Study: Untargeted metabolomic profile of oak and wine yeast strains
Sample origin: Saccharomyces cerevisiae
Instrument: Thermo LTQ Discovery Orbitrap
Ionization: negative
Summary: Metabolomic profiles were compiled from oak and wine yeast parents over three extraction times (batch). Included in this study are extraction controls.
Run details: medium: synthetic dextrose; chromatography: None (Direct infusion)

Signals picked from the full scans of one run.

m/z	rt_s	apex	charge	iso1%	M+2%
283.030	4	1.2e5	-	-	-
359.120	4	9.6e4	-	-	-
425.259	4	5.3e4	-	-	-
260.874	4	4.2e4	-	-	-
96.961	5	6.5e6	-	-	-
367.106	5	8.7e5	-	-	-
168.028	5	1.7e5	-	-	-
328.059	5	1.2e5	-	-	-
360.971	5	1.1e5	-	-	-
174.947	5	1.0e5	-	-	-
153.018	5	6.3e4	-	-	-
208.974	5	6.1e4	-	-	-
173.105	5	4.8e4	-	-	-
335.080	5	3.8e4	-	-	-
146.066	5	3.2e4	-	-	-
277.024	5	3.5e5	-	-	-
178.964	5	2.0e5	-	-	-
168.991	5	1.6e5	-	-	-
118.943	5	1.3e5	-	-	-
285.010	5	1.1e5	-	-	-
174.938	5	1.0e5	-	-	-
381.232	5	9.2e4	-	-	-
265.012	5	7.9e4	-	-	-
265.996	5	7.7e4	-	-	-
426.026	5	6.6e4	-	-	-
479.070	5	6.4e4	-	-	-
309.192	5	5.1e4	-	-	-
307.195	6	9.2e5	-	-	-
293.180	6	6.6e5	1	14	-
279.164	6	4.6e5	-	-	-
265.148	6	3.5e5	1	15	-
216.919	6	2.5e5	-	-	-
299.006	6	1.3e5	-	-	-
238.892	6	1.1e5	-	-	-
184.986	6	7.3e4	-	-	-
195.896	6	6.2e4	-	-	-
294.038	6	5.9e4	-	-	-
154.063	6	4.5e4	-	-	-
321.211	6	4.0e4	-	-	-
173.010	6	3.5e4	-	-	-
338.989	6	3.1e5	-	-	-
404.045	6	1.9e5	-	-	-
325.185	6	1.7e5	-	-	-
272.089	6	1.2e5	-	-	-
143.047	6	1.2e5	-	-	-
323.190	6	1.0e5	-	-	-
190.964	6	7.7e4	-	-	-
302.534	6	7.2e4	-	-	-
229.012	6	6.9e4	-	-	-
263.476	6	5.2e4	-	-	-
254.875	6	4.6e4	-	-	-
216.929	6	4.6e4	-	-	-
280.986	6	4.1e4	-	-	-
378.973	6	4.1e4	-	-	-
358.842	6	3.6e4	-	-	-
323.029	6	3.5e4	-	-	-
96.961	7	1.4e7	-	-	-
118.981	7	9.0e4	-	-	-
289.033	7	6.2e4	-	-	-
254.905	7	4.1e4	-	-	-
217.909	7	3.2e4	-	-	-
254.079	7	3.0e4	-	-	-
540.055	7	2.9e4	-	-	-
336.859	7	2.1e5	-	-	-
218.906	7	1.5e5	-	-	-
280.168	7	7.3e4	-	-	-
117.037	7	5.3e4	-	-	-
356.991	7	5.2e4	-	-	-
297.153	7	4.8e4	-	-	-
241.218	7	4.5e4	-	-	-
677.499	7	4.2e4	-	-	-
456.809	7	3.9e4	-	-	-
399.869	7	3.0e4	-	-	-
79.958	8	2.1e6	-	-	-
199.171	8	2.2e5	-	-	-
91.041	8	1.4e5	-	-	-
97.960	8	9.3e4	-	-	-
354.830	8	4.0e4	-	-	-
326.189	8	3.5e4	-	-	-
96.961	8	1.6e7	-	-	-
283.265	8	3.1e6	1	16	2
98.956	8	6.6e5	-	-	-
352.834	8	3.3e5	-	-	-
311.169	8	1.5e5	-	-	-
143.108	8	1.3e5	-	-	-
314.877	8	1.1e5	-	-	-
339.201	8	9.5e4	-	-	-
472.782	8	7.4e4	-	-	-
81.954	8	6.4e4	-	-	-
241.012	8	6.3e4	-	-	-
196.933	8	5.0e4	-	-	-
309.175	8	4.5e4	-	-	-
606.075	8	4.3e4	-	-	-
783.570	8	3.8e4	-	-	-
158.926	8	3.7e4	-	-	-
450.800	8	2.9e4	-	-	-
126.905	8	2.6e4	-	-	-
369.041	8	2.5e4	-	-	-
194.928	9	3.7e6	-	-	-
255.233	9	3.6e6	1	16	1
216.910	9	2.3e6	-	-	-
227.202	9	1.7e6	1	12	-
232.884	9	1.6e6	-	-	-
281.249	9	1.4e6	1	18	-
253.218	9	1.3e6	1	16	-
131.083	9	4.5e5	-	-	-
101.025	9	3.7e5	-	-	-
171.140	9	3.5e5	1	10	-
259.023	9	3.4e5	-	-	-
196.924	9	2.5e5	-	-	-
271.228	9	2.4e5	1	17	-
71.014	9	2.3e5	-	-	-
368.808	9	1.2e5	-	-	-
98.965	9	1.1e5	-	-	-
88.041	9	1.0e5	-	-	-
297.244	9	1.0e5	-	-	-
330.851	9	9.1e4	-	-	-
234.883	9	8.0e4	-	-	-
282.954	9	4.0e4	-	-	-
313.240	9	3.3e4	-	-	-
299.260	9	1.9e5	1	23	-
223.029	9	1.1e5	-	-	-
336.328	9	8.3e4	-	-	-
488.756	9	7.8e4	-	-	-
116.072	9	7.5e4	-	-	-
374.817	9	6.2e4	-	-	-
191.020	9	5.7e4	-	-	-
114.057	9	4.7e4	-	-	-
346.056	9	3.5e4	-	-	-
218.914	9	3.1e4	-	-	-
275.018	9	3.0e4	-	-	-
78.959	10	4.3e5	-	-	-
234.879	10	1.0e5	-	-	-
132.997	10	9.7e4	-	-	-
269.213	10	5.6e4	-	-	-
138.981	10	5.0e4	-	-	-
176.937	10	3.4e4	-	-	-
160.008	10	3.1e4	-	-	-
112.013	10	3.0e4	-	-	-
194.937	10	6.9e5	-	-	-
89.025	10	3.7e5	-	-	-
130.088	10	1.0e5	-	-	-
266.959	10	7.2e4	-	-	-
134.048	10	4.5e4	-	-	-
313.045	10	3.6e4	-	-	-
565.050	10	3.5e4	-	-	-
439.077	10	2.6e4	-	-	-
96.961	11	1.5e7	-	-	-
277.024	11	5.8e5	-	-	-
113.025	11	3.6e5	-	-	-
128.036	11	2.8e5	-	-	-
272.056	11	2.3e5	-	-	-
314.980	11	1.4e5	-	-	-
59.014	11	1.4e5	-	-	-
434.929	11	1.0e5	-	-	-
108.997	11	9.6e4	-	-	-
87.009	11	9.6e4	-	-	-
281.970	11	5.8e4	-	-	-
129.020	11	5.2e4	-	-	-
243.030	11	3.8e4	-	-	-
111.009	11	5.7e5	-	-	-
306.077	11	4.1e5	-	-	-
379.070	11	3.6e5	1	16	-
277.034	11	3.0e5	-	-	-
393.085	11	1.6e5	-	-	-
85.030	11	1.4e5	-	-	-
224.948	11	9.4e4	-	-	-
378.073	11	9.4e4	-	-	-
376.945	11	8.7e4	-	-	-
206.938	11	7.9e4	-	-	-
95.014	11	7.2e4	-	-	-
495.043	11	7.1e4	-	-	-
363.111	11	7.0e4	-	-	-
450.903	11	6.8e4	-	-	-
115.041	11	6.3e4	-	-	-
156.927	11	6.3e4	-	-	-
390.790	11	6.1e4	-	-	-
154.999	11	4.6e4	-	-	-
232.903	11	4.0e4	-	-	-
392.089	11	3.9e4	-	-	-
145.032	11	3.8e4	-	-	-
783.575	11	3.5e4	-	-	-
238.901	11	3.4e4	-	-	-
297.048	11	3.1e4	-	-	-
321.064	12	9.6e4	-	-	-
254.959	12	6.6e4	-	-	-
292.822	12	6.4e4	-	-	-
335.080	12	6.4e4	-	-	-
205.053	12	4.5e4	-	-	-
96.961	12	7.6e6	-	-	-
171.007	12	7.4e4	-	-	-
321.100	12	3.7e4	-	-	-
187.025	12	3.5e4	-	-	-
287.977	12	2.7e4	-	-	-
254.866	13	1.7e5	-	-	-
125.025	13	1.1e5	-	-	-
270.840	13	8.6e4	-	-	-
187.043	13	7.2e4	-	-	-
157.032	13	4.4e4	-	-	-
367.106	13	1.7e6	1	12	2
146.046	13	1.3e6	1	5	-
366.110	13	3.8e5	-	-	-
174.089	13	3.5e5	-	-	-
102.057	13	3.3e5	-	-	-
184.002	13	1.5e5	-	-	-
247.064	13	1.2e5	-	-	-
307.086	13	1.0e5	-	-	-
154.063	13	9.4e4	-	-	-
167.044	13	7.1e4	-	-	-
188.057	13	5.6e4	-	-	-
303.952	13	5.6e4	-	-	-
139.007	13	5.2e4	-	-	-
265.021	13	4.0e4	-	-	-
280.995	13	3.6e4	-	-	-
306.088	13	3.5e4	-	-	-
145.062	14	1.3e6	-	-	-
132.031	14	3.3e5	-	-	-
359.120	14	2.7e5	-	-	-
325.126	14	2.5e5	-	-	-
161.046	14	1.5e5	-	-	-
134.917	14	1.4e5	-	-	-
59.014	14	1.3e5	-	-	-
143.036	14	1.3e5	-	-	-
127.052	14	1.1e5	-	-	-
354.152	14	8.9e4	-	-	-
118.052	14	8.9e4	-	-	-
326.110	14	7.1e4	-	-	-
276.848	14	6.4e4	-	-	-
228.919	14	6.2e4	-	-	-
215.033	14	5.7e4	-	-	-
336.962	14	5.6e4	-	-	-
319.926	14	4.6e4	-	-	-
280.986	14	4.3e4	-	-	-
277.074	14	4.1e4	-	-	-
179.057	14	6.2e5	1	7	-
168.028	14	1.3e5	-	-	-
156.991	14	6.5e4	-	-	-
148.992	14	4.4e4	-	-	-
217.013	14	3.4e4	-	-	-
212.946	14	2.6e4	-	-	-
119.036	15	1.1e5	-	-	-
344.033	15	7.3e4	-	-	-
302.968	15	4.1e4	-	-	-
83.014	15	2.5e4	-	-	-
283.030	15	9.4e4	-	-	-
104.036	15	7.2e4	-	-	-
146.066	15	5.7e4	-	-	-
173.094	15	3.6e4	-	-	-
183.018	16	5.6e4	-	-	-
212.045	16	3.3e4	-	-	-
305.940	16	2.8e4	-	-	-
256.855	17	3.2e4	-	-	-
158.971	17	4.3e4	-	-	-
346.838	18	4.0e4	-	-	-
399.841	18	3.6e4	-	-	-
274.869	18	3.7e4	-	-	-
281.108	18	1.1e5	-	-	-
195.897	18	5.6e4	-	-	-
268.860	18	4.0e4	-	-	-
333.055	18	3.8e4	-	-	-
112.986	18	3.7e4	-	-	-
96.985	18	3.4e4	-	-	-
94.981	19	2.6e6	-	-	-
154.916	19	5.9e4	-	-	-
251.098	19	5.1e4	-	-	-
288.875	19	2.7e4	-	-	-
216.956	19	2.6e4	-	-	-
330.864	19	4.1e4	-	-	-
129.093	20	3.3e4	-	-	-
240.881	20	3.0e4	-	-	-
317.162	20	3.0e4	-	-	-
783.567	20	3.8e4	-	-	-
147.068	21	4.8e4	-	-	-
225.008	21	4.1e4	-	-	-
211.914	21	3.1e4	-	-	-
260.880	22	3.1e5	-	-	-
192.994	22	3.0e5	-	-	-
222.886	22	1.3e5	-	-	-
270.849	22	7.9e4	-	-	-
318.901	22	7.7e4	-	-	-
211.061	22	7.6e4	-	-	-
235.041	22	3.9e4	-	-	-
314.837	22	2.5e4	-	-	-
76.970	23	1.2e6	-	-	-
302.927	23	1.6e5	-	-	-
308.928	23	6.7e4	-	-	-
196.963	23	6.5e4	-	-	-
94.981	24	3.6e6	-	-	-
220.888	24	9.5e5	-	-	-
103.041	24	5.9e5	-	-	-
160.950	24	4.1e5	-	-	-
116.960	24	3.2e5	-	-	-
236.862	24	2.7e5	-	-	-
342.826	24	2.5e5	-	-	-
59.051	24	2.3e5	-	-	-
276.854	24	2.0e5	-	-	-
159.007	24	1.9e5	-	-	-
173.105	24	1.9e5	-	-	-
115.017	24	1.7e5	-	-	-
304.870	24	1.4e5	-	-	-
320.844	24	1.3e5	-	-	-
57.035	24	1.2e5	-	-	-
60.993	24	1.2e5	-	-	-
198.906	24	1.1e5	-	-	-
358.800	24	9.1e4	-	-	-
238.860	24	7.7e4	-	-	-
354.832	24	6.4e4	-	-	-
145.099	24	6.3e4	-	-	-
382.819	24	6.2e4	-	-	-
485.792	24	5.1e4	-	-	-
328.850	24	4.4e4	-	-	-
344.824	24	4.3e4	-	-	-
216.125	24	4.0e4	-	-	-
173.958	24	3.6e4	-	-	-
254.875	24	1.8e5	-	-	-
96.978	24	8.1e4	-	-	-
195.899	24	6.8e4	-	-	-
188.903	24	5.8e4	-	-	-
230.950	24	5.7e4	-	-	-
348.826	24	4.9e4	-	-	-
381.232	24	4.4e4	-	-	-
398.793	24	3.5e4	-	-	-
78.967	24	3.5e4	-	-	-
316.580	24	3.2e4	-	-	-
195.087	25	6.7e4	-	-	-
132.937	25	5.4e4	-	-	-
250.907	25	3.9e4	-	-	-
262.878	25	3.7e4	-	-	-
76.964	25	2.8e4	-	-	-
256.873	25	2.8e4	-	-	-
252.961	26	3.5e4	-	-	-
79.958	26	2.6e4	-	-	-
376.814	26	4.8e4	-	-	-
279.002	27	3.5e4	-	-	-
311.296	27	4.5e4	-	-	-
783.568	28	3.4e4	-	-	-
66.085	28	2.5e4	-	-	-
399.854	28	3.3e4	-	-	-
783.581	29	3.4e4	-	-	-
199.171	29	2.7e4	-	-	-
332.853	30	9.6e4	-	-	-
281.108	30	2.9e4	-	-	-
276.980	30	3.0e4	-	-	-
173.958	31	2.6e4	-	-	-
316.929	31	2.5e4	-	-	-
66.085	31	2.3e4	-	-	-
328.850	32	4.2e4	-	-	-
250.145	32	3.0e4	-	-	-
79.958	33	3.5e4	-	-	-
323.190	34	3.8e4	-	-	-
188.904	34	3.1e4	-	-	-
356.908	34	2.9e4	-	-	-
196.950	35	2.7e4	-	-	-
253.218	35	2.4e4	-	-	-
219.067	38	3.7e4	-	-	-
225.008	39	4.3e4	-	-	-
680.544	39	3.6e4	-	-	-
356.899	41	2.9e4	-	-	-
